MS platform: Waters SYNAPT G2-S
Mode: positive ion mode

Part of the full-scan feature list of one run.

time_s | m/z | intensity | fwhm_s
384 | 350.101 | 1.8e3 | 13
384 | 154.050 | 1.1e3 | 5
384 | 182.081 | 6.5e2 | 8
385 | 175.119 | 8.9e2 | 9
385 | 158.092 | 6.3e2 | 7
385 | 115.087 | 6.0e2 | 13
385 | 100.076 | 4.7e2 | 17
386 | 158.081 | 1.7e3 | 14
386 | 166.086 | 1.3e3 | 20
386 | 535.087 | 1.1e3 | 13
386 | 157.097 | 1.1e3 | 16
386 | 201.124 | 9.5e2 | 16
386 | 224.127 | 9.1e2 | 10
386 | 341.169 | 6.7e2 | 6
386 | 196.097 | 6.5e2 | 19
386 | 138.055 | 4.7e2 | 42
386 | 182.092 | 4.7e2 | 12
386 | 113.071 | 4.7e2 | 14
387 | 116.071 | 9.8e2 | 33
387 | 289.175 | 9.7e2 | 16
387 | 213.123 | 7.3e2 | 38
387 | 491.098 | 5.0e2 | 7
387 | 132.102 | 4.4e2 | 28
389 | 547.104 | 1.2e3 | 6
389 | 531.126 | 8.5e2 | 4
389 | 283.128 | 7.7e2 | 12
389 | 305.160 | 7.5e2 | 17
389 | 333.115 | 6.0e2 | 7
389 | 345.092 | 6.0e2 | 10
389 | 230.112 | 5.7e2 | 7
389 | 311.077 | 5.3e2 | 8
390 | 526.174 | 2.2e3 | 6
390 | 171.065 | 2.1e3 | 6
390 | 347.095 | 1.2e3 | 8
390 | 166.053 | 1.0e3 | 9
390 | 169.060 | 6.9e2 | 12
390 | 279.092 | 4.7e2 | 43
390 | 276.154 | 4.5e2 | 11
391 | 149.027 | 1.5e3 | 9
391 | 531.134 | 5.7e2 | 6
392 | 281.113 | 8.8e2 | 6
392 | 132.012 | 5.1e2 | 8
393 | 497.131 | 1.2e3 | 5
393 | 143.032 | 7.2e2 | 28
393 | 128.107 | 6.5e2 | 17
394 | 275.069 | 1.5e3 | 18
394 | 244.129 | 1.4e3 | 6
394 | 189.032 | 9.6e2 | 9
394 | 519.112 | 8.1e2 | 8
394 | 291.144 | 7.1e2 | 21
394 | 174.077 | 4.8e2 | 12
395 | 182.080 | 8.5e2 | 7
395 | 280.092 | 5.5e2 | 3
395 | 311.118 | 4.2e2 | 7
396 | 379.119 | 7.1e2 | 15
396 | 147.076 | 6.1e2 | 17
397 | 130.050 | 1.8e3 | 19
397 | 270.064 | 5.8e2 | 9
397 | 395.095 | 4.8e2 | 15
398 | 350.100 | 2.3e3 | 4
398 | 162.055 | 4.5e2 | 8
399 | 187.107 | 1.7e3 | 11
399 | 170.080 | 5.9e2 | 27
399 | 338.175 | 5.1e2 | 7
400 | 302.181 | 9.0e2 | 8
400 | 345.174 | 4.7e2 | 7
400 | 338.169 | 4.2e2 | 9
401 | 253.150 | 8.2e2 | 7
401 | 175.144 | 5.5e2 | 12
401 | 141.102 | 5.2e2 | 20
402 | 332.205 | 8.4e2 | 8
402 | 256.079 | 7.0e2 | 4
402 | 191.103 | 6.3e2 | 22
402 | 147.044 | 4.4e2 | 11
402 | 114.066 | 4.3e2 | 8
402 | 373.142 | 4.2e2 | 12
405 | 407.182 | 2.0e3 | 7
405 | 201.123 | 1.2e3 | 8
405 | 175.082 | 1.0e3 | 15
405 | 128.071 | 8.5e2 | 22
405 | 332.095 | 6.2e2 | 14
405 | 289.091 | 5.6e2 | 9
405 | 348.068 | 5.0e2 | 20
406 | 126.055 | 2.3e3 | 8
406 | 168.066 | 2.0e3 | 7
406 | 247.128 | 1.8e3 | 6
406 | 227.091 | 1.4e3 | 6
406 | 127.039 | 1.1e3 | 15
406 | 239.139 | 9.3e2 | 7
406 | 182.081 | 8.7e2 | 6
406 | 360.146 | 7.1e2 | 11
406 | 324.127 | 5.7e2 | 13
406 | 167.070 | 5.2e2 | 12
406 | 413.190 | 4.1e2 | 6
407 | 302.086 | 1.8e3 | 6
407 | 326.170 | 1.5e3 | 9
407 | 126.103 | 1.3e3 | 7
407 | 173.092 | 1.3e3 | 28
407 | 342.139 | 9.7e2 | 10
407 | 610.316 | 7.8e2 | 20
407 | 127.087 | 5.6e2 | 7
407 | 438.159 | 4.2e2 | 8
407 | 212.091 | 4.2e2 | 20
408 | 296.160 | 1.9e3 | 9
408 | 393.168 | 1.4e3 | 6
408 | 109.076 | 1.4e3 | 8
408 | 210.076 | 9.7e2 | 6
408 | 118.086 | 7.1e2 | 11
408 | 140.107 | 6.6e2 | 9
408 | 244.117 | 6.1e2 | 6
408 | 357.212 | 6.1e2 | 24
408 | 254.068 | 6.0e2 | 4
408 | 312.158 | 5.3e2 | 7
408 | 156.065 | 5.3e2 | 5
408 | 236.057 | 4.2e2 | 5
409 | 280.092 | 9.4e2 | 8
409 | 296.065 | 9.2e2 | 6
409 | 346.124 | 7.0e2 | 6
409 | 707.214 | 6.6e2 | 10
409 | 110.072 | 5.0e2 | 12
409 | 156.077 | 4.9e2 | 19
410 | 233.149 | 1.7e3 | 8
410 | 302.159 | 1.2e3 | 7
410 | 184.073 | 1.2e3 | 8
410 | 280.090 | 8.1e2 | 9
411 | 442.096 | 8.8e2 | 5
411 | 356.171 | 5.3e2 | 8
412 | 331.160 | 7.3e2 | 17
412 | 525.129 | 7.3e2 | 7
412 | 627.314 | 5.3e2 | 6
412 | 133.062 | 4.2e2 | 15
413 | 197.080 | 9.3e2 | 5
413 | 267.705 | 8.3e2 | 10
413 | 383.077 | 7.5e2 | 7
413 | 408.148 | 7.4e2 | 6
413 | 197.044 | 6.1e2 | 6
413 | 121.029 | 5.8e2 | 20
413 | 345.176 | 5.1e2 | 6
413 | 137.060 | 5.0e2 | 9
413 | 267.108 | 4.9e2 | 8
413 | 256.082 | 4.7e2 | 15
414 | 533.259 | 1.5e3 | 6
414 | 154.086 | 1.2e3 | 20
414 | 292.102 | 9.9e2 | 20
414 | 360.149 | 9.0e2 | 17
414 | 190.017 | 7.7e2 | 5
414 | 275.091 | 7.1e2 | 11
414 | 128.107 | 6.8e2 | 9
414 | 208.027 | 6.4e2 | 7
414 | 267.718 | 6.0e2 | 18
414 | 267.730 | 5.4e2 | 9
414 | 157.122 | 5.1e2 | 8
414 | 179.070 | 4.6e2 | 8
414 | 184.097 | 4.5e2 | 5
414 | 267.586 | 4.3e2 | 10
415 | 249.123 | 2.1e3 | 20
415 | 179.118 | 1.2e3 | 10
415 | 267.678 | 9.9e2 | 11
415 | 267.640 | 8.2e2 | 5
415 | 297.110 | 6.7e2 | 3
415 | 267.742 | 6.5e2 | 7
415 | 167.033 | 6.0e2 | 15
415 | 173.100 | 5.9e2 | 7
415 | 511.112 | 5.7e2 | 17
415 | 267.501 | 5.4e2 | 11
415 | 389.120 | 5.3e2 | 6
415 | 267.713 | 5.2e2 | 10
415 | 267.533 | 5.0e2 | 9
415 | 147.113 | 4.9e2 | 18
416 | 267.696 | 9.2e2 | 18
416 | 204.086 | 4.9e2 | 23
416 | 110.096 | 4.6e2 | 9
416 | 267.446 | 4.4e2 | 11
416 | 459.194 | 4.3e2 | 6
416 | 181.086 | 4.1e2 | 15
418 | 330.189 | 1.1e3 | 5
418 | 267.398 | 5.0e2 | 7
418 | 134.097 | 5.0e2 | 5
418 | 164.107 | 4.9e2 | 10
418 | 314.158 | 4.9e2 | 13
418 | 267.559 | 4.7e2 | 10
418 | 267.488 | 4.4e2 | 8
418 | 262.105 | 4.4e2 | 9
418 | 456.206 | 4.1e2 | 12
419 | 304.150 | 9.3e2 | 10
419 | 276.120 | 9.0e2 | 6
419 | 451.121 | 6.1e2 | 8
419 | 275.159 | 4.7e2 | 9
419 | 247.165 | 4.4e2 | 6
420 | 393.167 | 1.1e3 | 6
420 | 267.674 | 6.8e2 | 14
420 | 256.117 | 6.6e2 | 9
420 | 297.107 | 6.1e2 | 6
420 | 203.102 | 5.4e2 | 9
420 | 299.148 | 4.3e2 | 8
421 | 156.101 | 1.6e3 | 9
421 | 377.143 | 1.3e3 | 6
421 | 276.189 | 5.1e2 | 9
421 | 247.129 | 4.3e2 | 8
421 | 738.374 | 4.3e2 | 13
422 | 442.096 | 8.0e2 | 8
422 | 314.123 | 4.4e2 | 11
423 | 343.123 | 5.0e2 | 14
423 | 143.032 | 4.1e2 | 9
424 | 707.217 | 1.2e3 | 9
424 | 383.079 | 6.6e2 | 17
424 | 267.651 | 6.6e2 | 17
424 | 370.074 | 4.6e2 | 5
424 | 192.033 | 4.2e2 | 9
425 | 533.258 | 1.6e3 | 5
425 | 208.027 | 1.0e3 | 4
425 | 289.115 | 9.1e2 | 5
425 | 190.017 | 8.5e2 | 5
425 | 305.089 | 8.4e2 | 7
425 | 267.630 | 7.0e2 | 19
425 | 267.576 | 5.4e2 | 19
425 | 684.203 | 5.2e2 | 23
425 | 160.075 | 4.9e2 | 17
426 | 353.133 | 1.7e3 | 17
426 | 270.141 | 1.4e3 | 21
426 | 180.101 | 9.9e2 | 5
426 | 267.565 | 7.9e2 | 4
426 | 336.107 | 6.6e2 | 16
426 | 267.591 | 5.3e2 | 12
426 | 267.600 | 5.1e2 | 9
427 | 626.312 | 1.4e3 | 22
427 | 267.610 | 5.8e2 | 18
427 | 267.519 | 5.7e2 | 18
427 | 267.666 | 5.3e2 | 7
427 | 267.443 | 4.6e2 | 6
427 | 164.107 | 4.4e2 | 6
427 | 347.045 | 4.3e2 | 12
429 | 327.155 | 6.8e2 | 12
429 | 267.623 | 5.7e2 | 22
429 | 365.056 | 5.2e2 | 4
430 | 301.140 | 4.8e2 | 7
431 | 304.147 | 5.4e2 | 9
432 | 357.164 | 1.3e3 | 5
432 | 275.160 | 1.2e3 | 5
432 | 256.117 | 8.1e2 | 6
432 | 596.301 | 4.4e2 | 23
432 | 143.030 | 4.1e2 | 25
433 | 162.112 | 7.4e2 | 28
433 | 276.117 | 6.2e2 | 8
433 | 383.201 | 4.3e2 | 13
433 | 340.158 | 4.1e2 | 4
434 | 296.159 | 1.8e3 | 9
434 | 268.116 | 8.3e2 | 8
434 | 247.129 | 5.9e2 | 14
434 | 380.153 | 5.4e2 | 9
434 | 166.097 | 4.7e2 | 8
435 | 313.051 | 8.1e2 | 10
435 | 283.128 | 5.8e2 | 23
435 | 370.073 | 5.4e2 | 5
436 | 260.124 | 5.8e2 | 12
436 | 174.040 | 4.9e2 | 8
436 | 224.091 | 4.7e2 | 19
436 | 585.285 | 4.5e2 | 8
437 | 238.068 | 7.9e2 | 8
437 | 317.170 | 6.2e2 | 7
437 | 276.106 | 4.2e2 | 13
438 | 311.122 | 1.5e3 | 6
438 | 327.095 | 1.2e3 | 5
438 | 262.103 | 1.1e3 | 6
438 | 156.066 | 9.7e2 | 22
438 | 361.364 | 9.6e2 | 20
438 | 259.140 | 5.3e2 | 8
438 | 216.086 | 4.7e2 | 24
439 | 168.065 | 1.2e3 | 7
439 | 301.138 | 7.3e2 | 7
439 | 517.094 | 5.8e2 | 10
439 | 322.149 | 5.8e2 | 9
439 | 314.170 | 4.9e2 | 4
439 | 323.122 | 4.8e2 | 5
439 | 370.147 | 4.2e2 | 11
441 | 227.091 | 2.1e3 | 6
441 | 101.060 | 1.5e3 | 6
441 | 362.215 | 1.4e3 | 6
441 | 245.102 | 1.0e3 | 5
441 | 244.129 | 7.1e2 | 10
441 | 125.060 | 7.0e2 | 6
441 | 138.055 | 6.1e2 | 20
442 | 224.102 | 9.4e2 | 5
442 | 143.070 | 9.2e2 | 5
442 | 379.148 | 7.9e2 | 7
442 | 310.174 | 6.4e2 | 12
442 | 269.150 | 5.2e2 | 10
442 | 201.024 | 4.5e2 | 5
442 | 252.021 | 4.4e2 | 7
442 | 384.188 | 4.2e2 | 8
443 | 144.066 | 1.5e3 | 6
443 | 360.200 | 1.3e3 | 16
443 | 335.187 | 1.1e3 | 6
443 | 261.107 | 1.1e3 | 7
443 | 216.099 | 7.3e2 | 6
443 | 279.093 | 4.7e2 | 25
443 | 368.155 | 4.5e2 | 15
444 | 190.107 | 1.3e3 | 7
444 | 384.080 | 6.1e2 | 6
444 | 316.051 | 6.0e2 | 9
444 | 320.140 | 4.8e2 | 10
444 | 222.097 | 4.4e2 | 13
445 | 261.144 | 2.1e3 | 6
445 | 404.057 | 8.0e2 | 5
445 | 315.154 | 6.1e2 | 8
445 | 486.195 | 4.4e2 | 9
445 | 242.065 | 4.2e2 | 5
445 | 357.178 | 4.1e2 | 12
446 | 162.022 | 1.7e3 | 8
446 | 291.155 | 1.5e3 | 7
446 | 237.035 | 7.4e2 | 9
446 | 258.144 | 7.0e2 | 10
446 | 259.094 | 6.3e2 | 6
446 | 295.128 | 5.9e2 | 16
446 | 233.112 | 5.7e2 | 8
446 | 215.138 | 4.7e2 | 12
446 | 153.999 | 4.5e2 | 8
447 | 356.181 | 1.3e3 | 6
447 | 297.106 | 1.1e3 | 6
447 | 366.062 | 1.0e3 | 9
447 | 176.091 | 8.3e2 | 11
447 | 164.037 | 6.3e2 | 9
447 | 256.094 | 5.3e2 | 7
447 | 241.031 | 4.4e2 | 7
447 | 370.060 | 4.2e2 | 10
447 | 346.158 | 4.1e2 | 5
447 | 274.057 | 4.1e2 | 7
448 | 361.086 | 1.3e3 | 6
448 | 198.076 | 9.7e2 | 21
448 | 204.123 | 7.2e2 | 7
448 | 333.167 | 6.9e2 | 7
448 | 187.107 | 5.2e2 | 6
448 | 145.049 | 4.8e2 | 18
448 | 710.343 | 4.1e2 | 9
448 | 251.101 | 4.1e2 | 23
449 | 238.068 | 1.6e3 | 5
449 | 255.064 | 1.6e3 | 9
449 | 170.081 | 1.5e3 | 8
449 | 184.097 | 1.2e3 | 6
449 | 290.134 | 8.4e2 | 9
449 | 257.084 | 4.7e2 | 7
449 | 231.124 | 4.1e2 | 7
450 | 260.148 | 1.7e3 | 7
450 | 271.128 | 1.6e3 | 7
450 | 327.095 | 1.6e3 | 5
450 | 304.138 | 1.5e3 | 8
450 | 311.120 | 1.5e3 | 5
450 | 496.164 | 1.5e3 | 18
450 | 230.102 | 1.4e3 | 18
450 | 306.154 | 1.1e3 | 15
450 | 268.079 | 8.4e2 | 6
450 | 272.126 | 7.5e2 | 11
450 | 242.015 | 7.0e2 | 11
450 | 207.065 | 6.3e2 | 15
450 | 197.044 | 4.2e2 | 18
451 | 344.133 | 1.1e3 | 9
451 | 227.102 | 8.0e2 | 17
451 | 431.249 | 7.1e2 | 6
451 | 305.135 | 5.9e2 | 8
451 | 301.150 | 4.7e2 | 17
452 | 212.053 | 2.2e3 | 7
452 | 422.194 | 2.0e3 | 6
452 | 590.306 | 5.0e2 | 6
452 | 364.062 | 4.8e2 | 7
452 | 210.037 | 4.3e2 | 7
454 | 144.066 | 1.9e3 | 7
454 | 290.086 | 1.7e3 | 7
454 | 142.050 | 1.5e3 | 7
454 | 437.237 | 1.4e3 | 8
454 | 226.068 | 1.2e3 | 8
454 | 274.059 | 9.5e2 | 9
454 | 178.051 | 5.5e2 | 6
454 | 420.031 | 5.5e2 | 13
454 | 348.089 | 5.2e2 | 17
454 | 346.184 | 5.0e2 | 21
454 | 227.066 | 4.8e2 | 6
454 | 234.097 | 4.7e2 | 13
454 | 188.034 | 4.4e2 | 7
454 | 242.063 | 4.3e2 | 8
455 | 302.159 | 2.0e3 | 6
455 | 360.129 | 8.7e2 | 9
455 | 265.086 | 8.2e2 | 11
455 | 124.039 | 5.9e2 | 9
455 | 486.196 | 5.2e2 | 6
456 | 440.212 | 9.0e2 | 13
456 | 265.084 | 7.0e2 | 8
457 | 259.092 | 9.0e2 | 21
457 | 233.150 | 4.4e2 | 15
458 | 116.071 | 1.6e3 | 31
458 | 176.092 | 1.4e3 | 6
458 | 151.076 | 1.2e3 | 7
458 | 511.250 | 1.1e3 | 24
458 | 319.160 | 7.2e2 | 7
458 | 384.150 | 6.2e2 | 4
458 | 344.164 | 5.6e2 | 20
458 | 425.240 | 5.2e2 | 5
458 | 136.040 | 4.3e2 | 4
459 | 344.133 | 1.5e3 | 5
459 | 231.069 | 1.4e3 | 6
459 | 168.102 | 1.4e3 | 6
